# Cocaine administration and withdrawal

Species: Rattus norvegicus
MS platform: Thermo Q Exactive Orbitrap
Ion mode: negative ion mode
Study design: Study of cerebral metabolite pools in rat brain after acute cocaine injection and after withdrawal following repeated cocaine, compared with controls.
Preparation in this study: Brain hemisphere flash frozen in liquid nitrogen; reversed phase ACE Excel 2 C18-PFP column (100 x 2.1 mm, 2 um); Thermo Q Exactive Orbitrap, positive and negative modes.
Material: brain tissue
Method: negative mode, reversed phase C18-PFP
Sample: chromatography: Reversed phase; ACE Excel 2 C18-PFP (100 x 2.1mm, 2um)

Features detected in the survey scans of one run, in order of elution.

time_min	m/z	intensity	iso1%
3.94	150.0	5.8e3	-
3.94	790.7	5.4e3	-
3.95	690.2	6.4e3	-
3.95	197.1	6.2e3	-
3.95	852.1	9.4e3	-
3.96	544.1	2.1e4	-
3.96	980.8	1.3e4	-
3.96	636.9	5.9e3	-
3.96	676.2	5.6e3	-
3.96	630.2	5.3e3	-
3.96	240.2	5.2e3	-
3.96	992.5	5.0e3	-
3.97	731.1	2.8e4	13
3.97	974.8	2.2e4	-
3.97	265.1	1.6e4	20
3.97	584.5	1.1e4	-
3.97	834.1	8.3e3	72
3.98	670.4	5.7e3	-
3.99	274.2	1.6e4	22
3.99	242.2	1.4e4	-
4.00	444.3	1.5e4	36
4.00	298.1	1.0e4	27
4.01	646.9	1.4e4	-
4.01	850.0	7.0e3	-
4.01	896.4	6.8e3	71
4.01	895.7	5.2e3	-
4.02	851.0	8.0e3	-
4.02	458.3	6.4e3	-
4.02	973.7	5.9e3	-
4.02	481.3	5.8e3	-
4.03	766.5	2.8e4	-
4.03	930.4	2.2e4	53
4.03	333.2	8.8e3	-
4.03	806.9	8.0e3	-
4.03	791.5	2.0e4	-
4.03	883.6	1.6e4	54
4.03	806.6	8.7e3	-
4.03	228.1	6.2e3	-
4.03	574.6	5.5e3	-
4.03	282.2	5.1e3	-
